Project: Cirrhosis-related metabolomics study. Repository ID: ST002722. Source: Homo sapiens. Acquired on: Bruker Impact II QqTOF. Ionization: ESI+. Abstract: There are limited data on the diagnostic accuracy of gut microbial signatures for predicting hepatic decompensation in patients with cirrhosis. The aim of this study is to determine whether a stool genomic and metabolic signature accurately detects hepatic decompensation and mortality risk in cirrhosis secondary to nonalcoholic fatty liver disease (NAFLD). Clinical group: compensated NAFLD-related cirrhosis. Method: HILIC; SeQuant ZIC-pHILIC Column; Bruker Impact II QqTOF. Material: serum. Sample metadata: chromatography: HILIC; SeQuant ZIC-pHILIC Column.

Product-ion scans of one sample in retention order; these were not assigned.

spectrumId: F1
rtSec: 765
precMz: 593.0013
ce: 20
mz: [133.0270, 230.9938, 248.0208, 363.0178]
height: [59, 35, 100, 86]

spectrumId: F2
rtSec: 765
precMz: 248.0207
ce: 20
mz: [116.0008, 133.0270, 246.2055]
height: [42, 100, 81]

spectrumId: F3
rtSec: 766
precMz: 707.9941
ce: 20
mz: [133.0279, 248.0204, 363.0162, 478.0135, 593.0067]
height: [42, 77, 92, 100, 30]

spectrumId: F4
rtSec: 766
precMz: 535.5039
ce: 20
mz: [248.0204]
height: [100]

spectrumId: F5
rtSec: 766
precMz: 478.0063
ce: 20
mz: [133.0287, 248.0240]
height: [100, 63]

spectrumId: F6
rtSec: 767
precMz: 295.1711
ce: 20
mz: [276.1427, 295.1691]
height: [66, 100]

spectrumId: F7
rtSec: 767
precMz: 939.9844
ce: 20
mz: [478.0122, 593.0039, 597.9601, 708.0018, 709.0027, 709.9872, 712.9554]
height: [73, 100, 51, 87, 31, 30, 33]

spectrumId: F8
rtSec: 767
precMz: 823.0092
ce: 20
mz: [156.0759, 248.0224, 363.0195, 478.0091, 593.0009]
height: [51, 62, 46, 58, 100]

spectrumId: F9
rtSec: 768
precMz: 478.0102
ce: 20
mz: [133.0274, 248.0215]
height: [100, 48]

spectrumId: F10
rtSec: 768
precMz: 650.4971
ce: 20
mz: [133.0278, 248.0227, 363.0168, 478.0130, 593.0021]
height: [100, 82, 57, 47, 47]

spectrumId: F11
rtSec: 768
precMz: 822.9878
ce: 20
mz: [156.0749, 248.0197, 593.0065]
height: [74, 100, 91]

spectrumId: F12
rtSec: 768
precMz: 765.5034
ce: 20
mz: [248.0209, 535.5096, 593.0081]
height: [92, 79, 100]

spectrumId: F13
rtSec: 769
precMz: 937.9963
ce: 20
mz: [478.0099, 593.0010, 594.9862, 595.0040, 707.9999]
height: [36, 100, 28, 32, 71]

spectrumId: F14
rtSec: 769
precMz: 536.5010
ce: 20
mz: [133.0273]
height: [100]

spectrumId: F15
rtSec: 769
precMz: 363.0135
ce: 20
mz: [133.0273]
height: [100]

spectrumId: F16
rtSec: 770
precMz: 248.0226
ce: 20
mz: [116.0011, 133.0268, 246.2060]
height: [56, 100, 68]

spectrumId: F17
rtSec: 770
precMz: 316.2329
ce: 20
mz: [93.0701, 109.1015, 123.0426, 135.1162, 193.1204, 259.1686, 299.1999, 314.2232, 316.2354]
height: [46, 33, 24, 36, 100, 33, 29, 34, 79]

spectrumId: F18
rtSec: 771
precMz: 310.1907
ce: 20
mz: [223.1104, 295.1693, 296.1719, 297.1795]
height: [7, 100, 19, 4]

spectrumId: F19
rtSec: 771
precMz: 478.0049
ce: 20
mz: [133.0265, 248.0175]
height: [100, 75]

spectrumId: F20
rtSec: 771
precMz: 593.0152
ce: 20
mz: [133.0273, 248.0202, 363.0169]
height: [62, 100, 79]

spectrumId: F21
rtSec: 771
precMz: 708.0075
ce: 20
mz: [133.0280, 248.0191, 363.0170, 478.0076, 593.0060]
height: [65, 82, 95, 100, 45]

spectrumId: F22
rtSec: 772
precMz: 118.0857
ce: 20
mz: [118.0865]
height: [100]

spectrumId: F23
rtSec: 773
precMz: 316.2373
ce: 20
mz: [93.0706, 123.0441, 135.1158, 193.1207, 233.1502, 259.1686, 314.2238, 316.2350]
height: [38, 37, 40, 100, 34, 42, 35, 79]

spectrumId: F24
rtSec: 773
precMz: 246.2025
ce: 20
mz: [88.0753, 116.0002, 133.0269, 228.1939, 246.2052]
height: [23, 21, 37, 22, 100]

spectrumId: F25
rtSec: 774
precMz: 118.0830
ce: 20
mz: [118.0858]
height: [100]

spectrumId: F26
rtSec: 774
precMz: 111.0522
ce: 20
mz: [82.0523, 83.0604, 111.0556]
height: [100, 86, 71]

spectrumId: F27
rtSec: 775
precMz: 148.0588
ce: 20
mz: [84.0446, 102.0555]
height: [100, 31]

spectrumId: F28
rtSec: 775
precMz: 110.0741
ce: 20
mz: [81.0445, 82.0528, 83.0606]
height: [41, 100, 69]

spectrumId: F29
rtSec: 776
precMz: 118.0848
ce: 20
mz: [118.0865]
height: [100]

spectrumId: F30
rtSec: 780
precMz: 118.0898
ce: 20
mz: [118.0862]
height: [100]

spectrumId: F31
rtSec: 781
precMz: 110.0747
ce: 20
mz: [81.0445, 82.0530, 83.0607, 93.0454, 110.0718]
height: [48, 95, 100, 39, 46]

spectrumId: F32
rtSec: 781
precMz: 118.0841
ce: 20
mz: [118.0861]
height: [100]

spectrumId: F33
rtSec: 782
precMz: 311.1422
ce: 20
mz: [110.0715, 156.0756]
height: [49, 100]

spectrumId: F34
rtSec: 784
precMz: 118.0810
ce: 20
mz: [118.0860]
height: [100]

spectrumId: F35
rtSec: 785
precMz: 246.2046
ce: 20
mz: [88.0756, 246.2054]
height: [25, 100]

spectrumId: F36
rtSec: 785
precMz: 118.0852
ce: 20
mz: [118.0861]
height: [100]

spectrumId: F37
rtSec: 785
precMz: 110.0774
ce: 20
mz: [81.0448, 82.0527, 83.0605]
height: [47, 100, 84]

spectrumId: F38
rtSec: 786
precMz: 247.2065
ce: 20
mz: [88.0757]
height: [100]

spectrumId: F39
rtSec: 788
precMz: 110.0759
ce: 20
mz: [81.0445, 82.0526, 83.0607]
height: [69, 100, 55]

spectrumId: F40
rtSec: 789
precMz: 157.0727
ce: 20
mz: [68.0491, 81.0450, 82.0528, 83.0604, 93.0449, 95.0605, 98.9748, 110.0714, 111.0548, 111.0745]
height: [1, 2, 7, 18, 11, 7, 2, 100, 1, 8]

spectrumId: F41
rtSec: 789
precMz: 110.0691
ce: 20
mz: [81.0448, 82.0526, 83.0599, 93.0447, 110.0707]
height: [50, 100, 81, 41, 57]

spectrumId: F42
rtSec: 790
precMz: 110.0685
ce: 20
mz: [81.0451, 82.0533, 83.0604, 93.0450, 110.0715]
height: [45, 99, 100, 34, 46]

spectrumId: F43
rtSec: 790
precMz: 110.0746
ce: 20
mz: [81.0446, 82.0525, 83.0603, 110.0706]
height: [42, 100, 68, 38]

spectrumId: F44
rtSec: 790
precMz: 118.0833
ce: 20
mz: [118.0852]
height: [100]

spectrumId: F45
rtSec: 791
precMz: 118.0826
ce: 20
mz: [118.0863]
height: [100]

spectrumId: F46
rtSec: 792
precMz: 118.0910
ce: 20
mz: [118.0854]
height: [100]

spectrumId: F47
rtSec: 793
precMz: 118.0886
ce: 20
mz: [118.0865]
height: [100]

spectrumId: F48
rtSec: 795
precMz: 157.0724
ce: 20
mz: [68.0492, 81.0455, 82.0527, 83.0604, 93.0451, 95.0606, 98.9751, 110.0713, 111.0555, 111.0738]
height: [2, 3, 9, 23, 12, 6, 2, 100, 2, 5]

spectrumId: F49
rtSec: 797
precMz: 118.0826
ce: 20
mz: [118.0860]
height: [100]

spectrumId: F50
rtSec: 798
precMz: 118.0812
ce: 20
mz: [118.0857]
height: [100]

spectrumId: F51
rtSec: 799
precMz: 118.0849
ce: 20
mz: [118.0854]
height: [100]

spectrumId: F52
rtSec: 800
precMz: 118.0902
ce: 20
mz: [118.0855]
height: [100]

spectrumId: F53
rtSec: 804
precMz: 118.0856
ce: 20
mz: [118.0855]
height: [100]

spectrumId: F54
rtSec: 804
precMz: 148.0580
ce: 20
mz: [84.0445]
height: [100]

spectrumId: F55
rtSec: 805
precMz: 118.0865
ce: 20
mz: [118.0861]
height: [100]

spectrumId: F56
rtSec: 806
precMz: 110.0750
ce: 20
mz: [82.0532, 83.0605, 93.0450, 110.0715]
height: [100, 99, 59, 60]

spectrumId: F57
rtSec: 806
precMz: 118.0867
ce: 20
mz: [118.0859]
height: [100]

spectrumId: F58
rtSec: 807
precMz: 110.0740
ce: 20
mz: [82.0533, 83.0604, 110.0713]
height: [100, 100, 64]

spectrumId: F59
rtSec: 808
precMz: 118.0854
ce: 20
mz: [118.0856]
height: [100]

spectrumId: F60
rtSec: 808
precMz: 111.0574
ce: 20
mz: [82.0526, 83.0603, 111.0551]
height: [100, 68, 61]

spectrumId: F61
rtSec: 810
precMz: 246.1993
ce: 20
mz: [88.0758, 228.1934]
height: [100, 93]

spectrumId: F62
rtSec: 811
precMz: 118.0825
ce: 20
mz: [118.0858]
height: [100]

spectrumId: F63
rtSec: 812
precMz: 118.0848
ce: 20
mz: [118.0861]
height: [100]

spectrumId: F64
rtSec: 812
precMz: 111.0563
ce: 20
mz: [82.0529, 111.0548]
height: [100, 76]

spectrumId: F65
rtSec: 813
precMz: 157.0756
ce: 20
mz: [81.0450, 82.0530, 83.0603, 93.0449, 95.0605, 98.9755, 110.0713, 111.0555, 111.0743]
height: [3, 8, 20, 11, 9, 3, 100, 2, 6]

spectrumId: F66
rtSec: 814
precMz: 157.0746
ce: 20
mz: [81.0441, 82.0528, 83.0606, 93.0447, 95.0605, 98.9754, 110.0713, 111.0553, 111.0745]
height: [2, 11, 22, 15, 10, 3, 100, 2, 6]

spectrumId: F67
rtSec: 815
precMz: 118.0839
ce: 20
mz: [118.0862]
height: [100]

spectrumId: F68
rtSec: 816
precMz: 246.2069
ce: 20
mz: [88.0764, 246.2046]
height: [25, 100]

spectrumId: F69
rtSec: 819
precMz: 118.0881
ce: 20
mz: [118.0861]
height: [100]

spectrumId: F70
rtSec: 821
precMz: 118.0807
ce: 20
mz: [118.0862]
height: [100]

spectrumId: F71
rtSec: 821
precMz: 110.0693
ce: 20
mz: [82.0526, 83.0608, 110.0709]
height: [88, 78, 100]

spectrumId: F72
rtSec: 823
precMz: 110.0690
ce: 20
mz: [82.0536, 83.0607, 110.0709]
height: [86, 100, 40]

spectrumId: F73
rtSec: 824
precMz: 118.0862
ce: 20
mz: [118.0861]
height: [100]

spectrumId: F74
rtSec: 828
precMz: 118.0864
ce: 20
mz: [118.0858]
height: [100]

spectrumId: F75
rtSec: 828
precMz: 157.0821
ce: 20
mz: [68.0492, 81.0448, 82.0530, 83.0604, 93.0445, 95.0604, 98.9752, 110.0714, 111.0551, 111.0745]
height: [3, 3, 9, 19, 13, 9, 3, 100, 2, 5]

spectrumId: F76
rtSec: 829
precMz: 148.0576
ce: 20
mz: [84.0451]
height: [100]

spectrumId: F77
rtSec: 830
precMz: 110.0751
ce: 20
mz: [82.0525, 83.0611, 110.0718]
height: [100, 61, 67]

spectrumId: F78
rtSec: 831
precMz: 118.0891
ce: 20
mz: [118.0862]
height: [100]

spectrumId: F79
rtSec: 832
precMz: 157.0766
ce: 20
mz: [68.0491, 82.0526, 83.0603, 93.0451, 95.0603, 98.9762, 110.0714, 111.0548, 111.0748]
height: [2, 9, 21, 16, 7, 3, 100, 2, 4]

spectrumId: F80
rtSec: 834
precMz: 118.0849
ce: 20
mz: [118.0861]
height: [100]

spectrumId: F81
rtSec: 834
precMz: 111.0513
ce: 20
mz: [82.0531, 83.0597]
height: [87, 100]

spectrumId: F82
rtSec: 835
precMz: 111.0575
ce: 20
mz: [82.0518, 83.0600]
height: [88, 100]

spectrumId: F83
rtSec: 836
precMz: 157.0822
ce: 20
mz: [81.0452, 82.0527, 83.0605, 93.0447, 95.0601, 98.9756, 110.0712, 111.0749]
height: [3, 9, 23, 13, 10, 5, 100, 6]

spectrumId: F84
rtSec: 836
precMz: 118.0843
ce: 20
mz: [118.0857]
height: [100]

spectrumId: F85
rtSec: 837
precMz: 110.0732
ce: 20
mz: [82.0526]
height: [100]

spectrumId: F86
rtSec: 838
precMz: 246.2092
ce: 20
mz: [246.2058]
height: [100]

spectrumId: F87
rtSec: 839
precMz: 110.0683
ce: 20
mz: [82.0532]
height: [100]

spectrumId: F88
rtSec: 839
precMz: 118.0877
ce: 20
mz: [118.0862]
height: [100]

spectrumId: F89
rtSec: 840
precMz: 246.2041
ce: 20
mz: [246.2045]
height: [100]

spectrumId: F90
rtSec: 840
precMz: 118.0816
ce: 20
mz: [118.0859]
height: [100]

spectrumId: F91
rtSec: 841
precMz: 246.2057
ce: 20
mz: [228.1951, 246.2055]
height: [29, 100]

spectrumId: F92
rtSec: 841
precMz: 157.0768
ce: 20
mz: [81.0449, 82.0521, 83.0604, 93.0447, 95.0607, 98.9758, 110.0712, 111.0745]
height: [2, 10, 19, 14, 9, 6, 100, 6]

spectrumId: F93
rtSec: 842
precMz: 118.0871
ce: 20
mz: [118.0856]
height: [100]

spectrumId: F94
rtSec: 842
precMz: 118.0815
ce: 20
mz: [118.0855]
height: [100]

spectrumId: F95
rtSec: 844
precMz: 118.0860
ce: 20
mz: [72.0805, 118.0863]
height: [32, 100]

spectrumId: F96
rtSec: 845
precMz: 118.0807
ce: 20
mz: [118.0858]
height: [100]

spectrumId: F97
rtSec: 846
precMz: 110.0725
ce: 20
mz: [83.0602, 110.0710]
height: [84, 100]

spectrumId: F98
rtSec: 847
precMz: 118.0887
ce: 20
mz: [118.0861]
height: [100]

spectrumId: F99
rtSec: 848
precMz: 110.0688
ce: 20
mz: [82.0532]
height: [100]

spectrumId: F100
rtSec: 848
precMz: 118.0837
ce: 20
mz: [118.0859]
height: [100]

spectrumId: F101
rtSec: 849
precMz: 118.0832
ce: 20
mz: [118.0861]
height: [100]

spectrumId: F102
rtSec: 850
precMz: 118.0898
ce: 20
mz: [118.0861]
height: [100]

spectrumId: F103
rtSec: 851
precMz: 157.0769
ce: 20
mz: [81.0449, 82.0526, 83.0606, 93.0448, 95.0603, 98.9755, 110.0714, 111.0738]
height: [4, 9, 22, 12, 9, 5, 100, 7]

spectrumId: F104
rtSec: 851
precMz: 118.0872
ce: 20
mz: [118.0856]
height: [100]

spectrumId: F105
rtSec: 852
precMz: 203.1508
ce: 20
mz: [116.0712]
height: [100]

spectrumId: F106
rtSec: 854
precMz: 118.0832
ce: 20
mz: [118.0859]
height: [100]

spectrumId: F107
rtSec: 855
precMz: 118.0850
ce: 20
mz: [118.0864]
height: [100]

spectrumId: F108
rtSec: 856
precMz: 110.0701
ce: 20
mz: [83.0602]
height: [100]

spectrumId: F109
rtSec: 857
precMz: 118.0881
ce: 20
mz: [118.0858]
height: [100]

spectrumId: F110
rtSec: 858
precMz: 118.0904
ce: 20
mz: [118.0861]
height: [100]

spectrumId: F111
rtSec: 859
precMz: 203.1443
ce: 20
mz: [70.0654, 71.0607, 88.0877, 116.0699, 133.0973, 158.1263]
height: [100, 45, 43, 58, 18, 24]

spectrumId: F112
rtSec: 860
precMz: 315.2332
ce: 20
mz: [315.2327]
height: [100]

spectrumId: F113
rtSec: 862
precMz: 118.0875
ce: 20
mz: [118.0855]
height: [100]

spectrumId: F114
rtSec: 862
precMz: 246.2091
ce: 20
mz: [228.1939, 246.2053]
height: [28, 100]

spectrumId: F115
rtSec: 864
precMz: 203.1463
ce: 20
mz: [70.0654, 71.0607, 88.0871, 116.0701, 119.0173, 133.0968, 158.1269, 172.1067, 203.1497]
height: [100, 52, 43, 56, 12, 13, 30, 13, 54]

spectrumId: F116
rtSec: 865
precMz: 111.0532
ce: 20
mz: [83.0593]
height: [100]

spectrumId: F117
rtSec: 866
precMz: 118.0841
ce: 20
mz: [118.0860]
height: [100]

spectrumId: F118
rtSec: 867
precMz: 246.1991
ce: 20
mz: [88.0757]
height: [100]
